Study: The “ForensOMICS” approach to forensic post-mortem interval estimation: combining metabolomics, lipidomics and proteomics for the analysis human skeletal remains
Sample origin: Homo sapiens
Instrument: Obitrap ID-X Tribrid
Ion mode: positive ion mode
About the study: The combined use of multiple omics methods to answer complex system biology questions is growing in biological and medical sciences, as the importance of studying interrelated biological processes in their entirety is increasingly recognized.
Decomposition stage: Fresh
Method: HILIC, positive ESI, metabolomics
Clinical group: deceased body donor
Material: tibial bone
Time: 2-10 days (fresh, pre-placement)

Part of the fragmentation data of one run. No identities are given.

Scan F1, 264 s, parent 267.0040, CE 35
**50-100%** 198.0002
**20-50%** 227.9579, 155.0339, 123.8679, 104.9799, 98.9837, 73.0282, 61.0436

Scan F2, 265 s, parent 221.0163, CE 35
**50-100%** 198.0002
**5-20%** 221.0163, 207.9962, 135.9811, 116.0523, 62.9287
**0-5%** 209.2172, 207.9745, 165.1540, 109.9547, 72.0039, 55.0235

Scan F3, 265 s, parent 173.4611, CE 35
**50-100%** 173.4585
**20-50%** 168.4359, 157.2747, 147.6633, 86.5189, 78.7402, 63.1950, 60.4280, 59.5111, 54.2329, 54.2308, 50.7811

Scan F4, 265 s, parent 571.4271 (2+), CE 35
**50-100%** 177.1118, 173.4598, 133.0852
**5-20%** 950.7118, 743.0208, 560.6231, 490.1378, 425.0202, 276.9371, 149.1631, 143.2383, 134.0885, 119.4927, 112.2936

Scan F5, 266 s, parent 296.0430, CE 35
**50-100%** 198.0001
**20-50%** 221.0160
**5-20%** 267.0036, 135.9813
**0-5%** 251.0629, 235.0317, 179.9893, 158.9974, 116.0523, 62.9288

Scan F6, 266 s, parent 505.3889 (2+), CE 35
**50-100%** 177.1115, 173.4604, 133.0854
**20-50%** 362.7222, 362.2215, 221.1374
**5-20%** 608.3875, 547.3303, 385.3673, 302.7971, 295.3236, 229.9369, 210.6653, 181.7633, 175.9317, 168.2278, 143.6380, 143.1402

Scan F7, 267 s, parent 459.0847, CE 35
**50-100%** 279.0690, 162.0081, 100.0864
**5-20%** 278.0616, 203.0346, 180.0188, 162.9919
**0-5%** 343.0304, 331.7248, 249.0223, 198.0000, 193.0373, 95.9571, 83.0600

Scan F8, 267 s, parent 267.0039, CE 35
**50-100%** 198.0002
**20-50%** 98.9837
**5-20%** 199.1483, 177.9934, 168.0292, 165.8153, 127.1525

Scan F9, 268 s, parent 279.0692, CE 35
**50-100%** 219.0562
**20-50%** 201.0459, 162.0081, 149.0228
**5-20%** 173.0508, 164.8716, 162.9922, 153.8196, 150.1922, 140.0253, 57.0696

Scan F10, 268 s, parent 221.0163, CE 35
**50-100%** 198.0002
**20-50%** 221.0163
**5-20%** 158.9971, 135.9813, 116.0523, 62.9287
**0-5%** 179.9898, 150.8471, 108.9701, 58.9104

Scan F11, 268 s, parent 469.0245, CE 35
**50-100%** 267.0037, 198.0002
**20-50%** 296.0428, 221.0162
**5-20%** 207.9957, 89.0593
**0-5%** 427.2095, 398.6898, 283.1739, 251.0629, 224.0400, 195.0004, 185.0329, 179.9897, 135.9813, 133.0853, 71.9750

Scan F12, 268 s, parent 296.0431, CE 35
**50-100%** 198.0001
**20-50%** 221.0160
**5-20%** 267.0036, 135.9813
**0-5%** 251.0625, 179.9896, 158.9973, 152.0126, 116.0524, 108.9704, 102.0368, 72.0805, 62.9288

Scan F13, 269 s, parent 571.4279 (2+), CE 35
**50-100%** 133.0852
**20-50%** 563.4160, 221.1378, 177.1115, 147.3647
**5-20%** 909.1255, 697.4442, 437.2744, 414.4953, 216.6243, 210.8944, 207.6048, 173.4595, 147.3546, 147.3446, 147.3357, 124.8452, 117.0906

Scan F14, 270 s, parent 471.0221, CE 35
**50-100%** 269.0016, 199.9982
**20-50%** 298.0406, 223.0145, 198.0003
**5-20%** 267.0040, 209.9935
**0-5%** 381.9539, 221.0170, 159.9133

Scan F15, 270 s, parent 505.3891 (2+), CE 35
**50-100%** 177.1113, 133.0853
**20-50%** 591.3564, 362.2225, 221.1375, 199.1246, 173.4630
**5-20%** 825.5698, 769.1458, 680.4086, 577.2297, 547.0079, 362.7223, 298.3423, 237.0396, 198.2739, 178.1497, 173.6874

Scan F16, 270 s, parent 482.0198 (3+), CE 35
**50-100%** 238.0426, 237.0349, 207.9958
**5-20%** 283.1743, 221.0162, 198.0003, 192.0548, 184.0728, 162.0081, 138.9922, 133.0854
**0-5%** 465.3781, 341.3044, 267.0035, 147.3681, 147.3587, 147.3500, 124.9993

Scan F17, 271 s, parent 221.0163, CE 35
**50-100%** 198.0001
**20-50%** 221.0162
**5-20%** 135.9813, 132.8570, 98.9996, 78.9566, 62.9288

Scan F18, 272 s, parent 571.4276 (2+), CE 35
**50-100%** 173.4570, 133.0854
**20-50%** 563.4173, 221.1376, 177.1114, 173.4671
**5-20%** 309.1902, 298.4991, 286.4172, 245.9899, 185.9885, 171.2711, 160.4084, 155.3849, 147.9983, 143.7278, 134.0887, 115.8477

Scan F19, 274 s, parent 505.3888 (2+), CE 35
**50-100%** 173.4576, 133.0853
**20-50%** 199.1246, 177.1116, 173.4672
**5-20%** 948.6200, 688.8270, 591.3576, 547.3317, 362.2225, 274.7200, 221.1378, 158.7677, 117.0907, 115.9227, 111.6474, 99.8031

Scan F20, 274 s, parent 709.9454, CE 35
**50-100%** 133.0864, 89.0600
**20-50%** 664.4622, 177.1128, 87.0440
**5-20%** 608.4008, 544.8582, 496.2729, 404.8791, 403.0276, 389.4684, 199.1263, 157.1722, 131.0705, 114.8941, 88.0171

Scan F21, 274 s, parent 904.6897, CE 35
**50-100%** 638.1279, 279.1655, 248.8283, 133.0854
**20-50%** 332.6934, 217.7614, 172.9063, 141.1865, 112.0525

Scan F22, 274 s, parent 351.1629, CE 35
**50-100%** 351.1636
**5-20%** 275.6998, 269.3039, 205.1019, 163.1297, 134.1219

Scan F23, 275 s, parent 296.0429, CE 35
**50-100%** 198.0002
**20-50%** 221.0162
**5-20%** 267.0034
**0-5%** 179.9902, 137.8666, 135.9810, 94.8604, 59.9213

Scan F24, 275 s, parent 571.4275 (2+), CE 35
**50-100%** 173.4589, 133.0854
**20-50%** 221.1379, 177.1116
**5-20%** 978.0882, 967.9527, 764.8395, 713.8248, 578.6479, 563.9203, 563.4131, 552.0751, 437.5043, 437.2733, 428.7617, 417.1136, 283.1745, 117.0905

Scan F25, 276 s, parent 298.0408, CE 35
**50-100%** 199.9983, 173.4599
**20-50%** 208.6610, 147.3849, 147.3762, 147.3664, 147.3559, 147.3482, 147.3369, 127.5921, 87.0438, 77.6919
**5-20%** 195.3591, 113.5829, 109.1616

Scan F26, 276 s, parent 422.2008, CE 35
**50-100%** 422.2008
**5-20%** 404.1924, 379.0280, 378.1765, 240.7298, 210.1771, 110.0004, 89.0594, 89.0240, 66.0433

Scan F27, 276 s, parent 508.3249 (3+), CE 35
**50-100%** 491.4300, 177.1115, 173.4631, 133.0854
**20-50%** 1137.6860, 1092.6963, 923.5822, 550.6097, 396.5884, 283.9274, 255.2985, 240.8651, 239.1483, 230.9435, 221.1370, 199.1241
**5-20%** 481.0332, 363.2250

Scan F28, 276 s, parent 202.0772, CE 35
**50-100%** 202.0770
**0-5%** 198.8512, 141.8203, 73.0838, 58.0854

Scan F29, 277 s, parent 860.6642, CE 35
**50-100%** 618.3784, 366.1562, 342.4167, 306.9627, 259.1068, 243.2778, 133.0855
**20-50%** 257.8582, 192.8376, 136.8356, 133.0208, 111.8650

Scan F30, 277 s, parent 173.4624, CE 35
**50-100%** 72.0804
**20-50%** 113.1068
**5-20%** 137.9074, 74.0961

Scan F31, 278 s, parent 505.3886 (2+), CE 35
**50-100%** 173.4635, 133.0853
**20-50%** 177.1115
**5-20%** 983.6827, 496.8739, 489.4855, 458.8117, 362.2213, 248.3923, 221.1377, 208.5978, 199.1250, 174.1636, 173.4541, 160.1226, 159.1592, 151.1875, 102.0672

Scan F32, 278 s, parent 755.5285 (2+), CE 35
**50-100%** 173.4617
**20-50%** 133.0853
**5-20%** 1117.6910, 941.0148, 774.1494, 702.3679, 683.6785, 531.6913, 492.6456, 454.4795, 289.2626, 230.0587, 213.3801, 177.1111, 153.1520, 128.3461

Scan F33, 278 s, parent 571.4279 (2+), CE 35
**50-100%** 173.4578, 133.0853
**20-50%** 563.4153, 177.1111, 173.4680
**5-20%** 663.1935, 386.3735, 381.1777, 346.5423, 340.0890, 320.0568, 291.5549, 173.4493, 149.3490, 147.0063, 141.0494, 134.0881, 115.5673

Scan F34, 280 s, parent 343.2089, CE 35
**50-100%** 240.2317, 128.0700
**5-20%** 319.8203, 264.8734, 166.1234, 76.8859

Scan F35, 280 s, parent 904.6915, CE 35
**50-100%** 777.8248, 724.4036, 686.1377, 557.8650, 557.4777, 511.0687, 510.3650, 212.7906, 204.7797, 133.0856

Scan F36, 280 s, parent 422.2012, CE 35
**50-100%** 422.2007
**5-20%** 318.0256, 166.8866, 146.8393, 89.0594

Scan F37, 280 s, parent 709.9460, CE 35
**50-100%** 133.0864, 89.0599
**20-50%** 177.1122, 87.0442
**5-20%** 569.4175, 548.4656, 534.2714, 496.2717, 444.7103, 243.2270, 182.2366, 178.9370, 173.0513, 137.9860, 129.9590, 100.8767, 93.8839

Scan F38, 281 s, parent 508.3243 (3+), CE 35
**50-100%** 491.4293, 177.1115, 133.0854
**20-50%** 796.4608, 239.1482, 173.4637, 173.4556
**5-20%** 1093.6777, 1038.4269, 910.6700, 484.3192, 221.8876, 221.1381, 212.2322, 209.7061, 202.8003, 170.5600, 162.2790

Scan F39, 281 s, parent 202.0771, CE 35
**50-100%** 202.0771
**0-5%** 115.0945, 102.0910, 80.0489, 59.9036

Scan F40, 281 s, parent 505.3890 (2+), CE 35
**50-100%** 133.0853
**20-50%** 696.4310, 591.3567, 362.2223, 221.1374, 199.1246, 177.1115, 173.4656, 173.4569
**5-20%** 842.5984, 547.3325, 496.8750, 466.4558, 243.1495, 234.4668, 186.3717, 182.3347, 152.0999

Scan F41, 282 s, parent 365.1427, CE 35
**50-100%** 365.1429
**5-20%** 126.0546, 98.0596, 70.0648
**0-5%** 333.4015, 239.1021, 207.8896, 187.7899, 184.0852

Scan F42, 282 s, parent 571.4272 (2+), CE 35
**50-100%** 177.1114, 173.4653, 133.0854
**20-50%** 563.4147, 221.1377, 173.4557
**5-20%** 1123.5472, 1115.7921, 1102.4335, 1101.5045, 760.1168, 749.5405, 497.2561, 428.7607, 199.6255, 171.0079, 134.0886, 124.7025

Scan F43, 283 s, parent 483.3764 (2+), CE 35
**50-100%** 177.1116, 173.4603, 133.0853
**20-50%** 953.9592, 221.1373
**5-20%** 260.4604, 259.6814, 199.1240, 161.8622, 147.9739, 127.5445, 121.3244, 115.7828, 113.7866, 110.4476, 106.0068, 105.8398, 104.1065

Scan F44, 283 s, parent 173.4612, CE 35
**50-100%** 72.0804
**20-50%** 161.9100, 95.0700

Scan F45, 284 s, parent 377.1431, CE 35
**50-100%** 377.1427
**20-50%** 336.1154, 317.1206
**5-20%** 295.2512, 239.0628, 185.9508, 71.0095

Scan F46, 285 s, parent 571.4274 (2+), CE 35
**50-100%** 173.4580, 133.0853
**20-50%** 514.2274, 177.1116, 173.4672
**5-20%** 905.6920, 534.2014, 386.3775, 289.7691, 239.9129, 234.6228, 221.1377, 218.7108, 218.0661, 199.1249, 179.4388, 170.2824, 131.0699

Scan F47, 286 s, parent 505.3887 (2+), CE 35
**50-100%** 133.0853
**20-50%** 789.4135, 591.3575, 362.2221, 341.1454, 221.1376, 177.1114, 173.4652, 173.4572
**5-20%** 816.6390, 635.3838, 497.3795, 479.6694, 391.3145, 235.5805, 218.4027, 214.8197, 199.1252

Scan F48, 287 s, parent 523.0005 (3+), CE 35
**50-100%** 133.0855
**20-50%** 1250.7732, 367.0161, 341.0807, 322.5904, 279.8249, 277.4884, 243.1517, 221.1384, 199.1244, 177.1111, 173.4600, 147.3847, 147.3763, 147.3663, 147.3574, 147.3473
**5-20%** 366.2398

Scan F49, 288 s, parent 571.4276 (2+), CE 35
**50-100%** 173.4596, 133.0853
**20-50%** 177.1115, 173.4700
**5-20%** 1089.7421, 976.5869, 847.9492, 587.7654, 554.0588, 519.1099, 385.3676, 374.4525, 274.2977, 234.7316, 228.0780, 221.1371, 175.0234, 131.0696

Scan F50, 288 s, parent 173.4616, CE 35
**50-100%** 160.9432, 124.1432, 94.0602, 86.9607, 71.0045

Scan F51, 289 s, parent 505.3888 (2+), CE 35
**50-100%** 177.1115, 133.0853
**20-50%** 362.7238, 362.2220, 221.1380, 173.4588, 147.3667, 147.3562, 147.3471
**5-20%** 736.1418, 459.2790, 436.2861, 415.2484, 371.4994, 341.9005, 263.6367, 198.2402, 117.0902

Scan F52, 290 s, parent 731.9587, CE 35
**50-100%** 133.0864, 89.0600
**20-50%** 177.1121, 87.0443
**5-20%** 614.0635, 498.4914, 446.7110, 373.1101, 362.4174, 359.0652, 317.8475, 266.7483, 250.8811, 95.0757

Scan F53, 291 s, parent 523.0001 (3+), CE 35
**50-100%** 177.1116, 173.4641, 133.0852
**20-50%** 1446.8058, 788.3331, 221.6395, 221.1377, 173.4551
**5-20%** 438.7744, 411.0879, 345.8552, 278.8636, 253.1226, 243.1512, 192.6230, 137.5376

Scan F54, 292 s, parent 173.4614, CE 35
**50-100%** 159.4787, 135.4831, 129.9486, 129.0742, 94.2936, 77.5807, 73.9046, 65.3327, 64.5785, 52.1570, 51.4870

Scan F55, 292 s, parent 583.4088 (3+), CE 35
**50-100%** 410.2026, 339.1664, 177.1118, 173.4592, 147.3673, 147.3587, 147.3503, 147.3412
**20-50%** 1621.4573, 538.5359, 378.8729, 362.2073, 346.4142, 168.3061, 164.1738, 147.3848, 147.3756, 147.3338

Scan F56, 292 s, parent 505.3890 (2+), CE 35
**50-100%** 173.4637, 133.0853
**20-50%** 547.3312, 362.2220, 221.1373, 177.1115
**5-20%** 608.3855, 503.3044, 487.1385, 355.6457, 341.3376, 285.6233, 278.0690, 270.8076, 243.1503, 215.5007, 199.1250, 173.4546

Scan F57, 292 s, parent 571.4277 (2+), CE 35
**50-100%** 173.4625, 133.0852
**20-50%** 221.1376, 177.1113
**5-20%** 1036.4034, 919.0737, 905.7015, 563.4180, 353.2161, 341.3405, 294.1911, 265.2013, 249.8387, 226.3920, 209.4754, 199.1247, 161.1165, 117.0900

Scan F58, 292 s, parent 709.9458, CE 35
**50-100%** 89.0599
**20-50%** 177.1128, 133.0864
**5-20%** 664.4597, 552.3344, 503.9611, 496.2713, 328.9024, 328.0838, 322.2534, 154.0463, 127.9036, 87.0441

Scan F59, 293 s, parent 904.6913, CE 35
**50-100%** 650.4867, 520.5176, 427.1206, 422.2353, 354.4104, 345.8375, 269.9977, 174.2018, 170.0904, 152.9700, 145.9942, 133.0850, 127.0977, 112.1411, 98.8952, 93.0298

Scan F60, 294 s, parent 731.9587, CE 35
**50-100%** 133.0864, 89.0599
**20-50%** 221.1397, 87.0442
**5-20%** 664.0571, 501.2638, 177.1130, 174.8571, 172.1353, 132.8962

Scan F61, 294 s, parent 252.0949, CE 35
**50-100%** 252.0948
**5-20%** 222.0842, 169.8203, 57.9611

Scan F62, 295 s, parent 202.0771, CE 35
**50-100%** 202.0770
**5-20%** 156.1377
**0-5%** 75.0289

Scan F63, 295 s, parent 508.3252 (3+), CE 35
**50-100%** 491.4288, 133.0853
**20-50%** 1171.6322, 1092.3069, 950.6918, 798.4285, 723.2469, 408.8036, 221.1376, 177.1118, 173.4649, 173.4574
**5-20%** 506.2277, 369.0291, 251.3810, 189.6353, 161.8474, 141.9244

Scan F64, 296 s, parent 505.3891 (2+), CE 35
**50-100%** 177.1115, 173.4650, 173.4556, 133.0853
**20-50%** 762.6031, 547.3299, 496.8744, 362.2222, 221.1378, 199.1245
**5-20%** 907.8375, 851.3674, 701.3896, 536.0643, 382.7816, 331.2973, 260.8267, 229.6482

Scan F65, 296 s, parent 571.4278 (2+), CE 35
**50-100%** 177.1117, 133.0854
**20-50%** 428.7630, 221.1376, 173.4621
**5-20%** 940.0872, 592.3640, 539.8981, 379.6482, 379.4937, 374.0025, 340.8443, 321.7355, 205.0652, 200.9132, 134.0889, 124.6805, 117.0905

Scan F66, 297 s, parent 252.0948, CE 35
**50-100%** 252.0948
**5-20%** 242.9400, 229.9580, 119.8340, 64.9234, 63.9787, 61.0198

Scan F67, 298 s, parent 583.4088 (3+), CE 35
**50-100%** 538.5387, 177.1116, 173.4622, 147.3631, 147.3540, 147.3461
**20-50%** 660.3799, 537.3242, 420.7256, 337.7800, 246.0223, 241.4937, 203.0752, 196.9839, 148.4710, 147.3898, 147.3717, 146.4503

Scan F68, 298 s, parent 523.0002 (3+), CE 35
**50-100%** 173.4628
**20-50%** 177.1114, 133.0854
**5-20%** 1238.6321, 732.0867, 646.7370, 632.7710, 630.4520, 422.8613, 387.1681, 272.9658, 250.8847, 221.1379, 219.2933, 216.9235, 200.6866, 189.6714, 170.9382

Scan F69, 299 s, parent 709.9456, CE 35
**50-100%** 133.0865, 89.0599
**20-50%** 664.4603, 552.3360, 496.2715, 177.1125, 87.0441
**5-20%** 613.4589, 608.3925, 440.2079, 384.1446, 290.2348, 248.0735, 221.1394, 220.0213, 189.1756, 177.9919, 87.0468

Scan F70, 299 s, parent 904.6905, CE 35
**50-100%** 696.3513, 686.8338, 432.6552, 396.9342, 184.1702, 177.1111, 147.0233, 133.0853
**20-50%** 136.1799, 134.0087, 117.1482, 113.9937, 109.8625

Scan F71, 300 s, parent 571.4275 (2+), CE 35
**50-100%** 173.4605, 133.0854
**20-50%** 177.1115
**5-20%** 1001.7266, 949.7200, 814.3981, 697.4406, 652.4192, 563.4152, 518.9128, 388.9144, 315.3340, 247.5035, 221.1377, 213.8441, 199.1243, 196.4699, 134.0887

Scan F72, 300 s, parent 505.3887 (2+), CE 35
**50-100%** 177.1113, 133.0854
**20-50%** 860.6570, 652.4079, 503.3027, 362.2215, 221.1375, 173.4630
**5-20%** 1006.2683, 537.7209, 448.2116, 382.2469, 173.2507, 160.5918, 139.2784, 131.2769, 124.2356, 117.0906

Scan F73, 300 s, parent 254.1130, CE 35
**50-100%** 254.1141, 70.0648
**20-50%** 168.8601, 95.0853, 87.0438

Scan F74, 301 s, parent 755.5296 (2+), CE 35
**50-100%** 173.4636
**20-50%** 173.4539, 133.0854
**5-20%** 751.2393, 676.5401, 643.7137, 612.7273, 496.1755, 353.4022, 353.3789, 307.2719, 290.5981, 283.3866, 227.9896, 195.6319, 183.6665, 177.1113, 136.2990
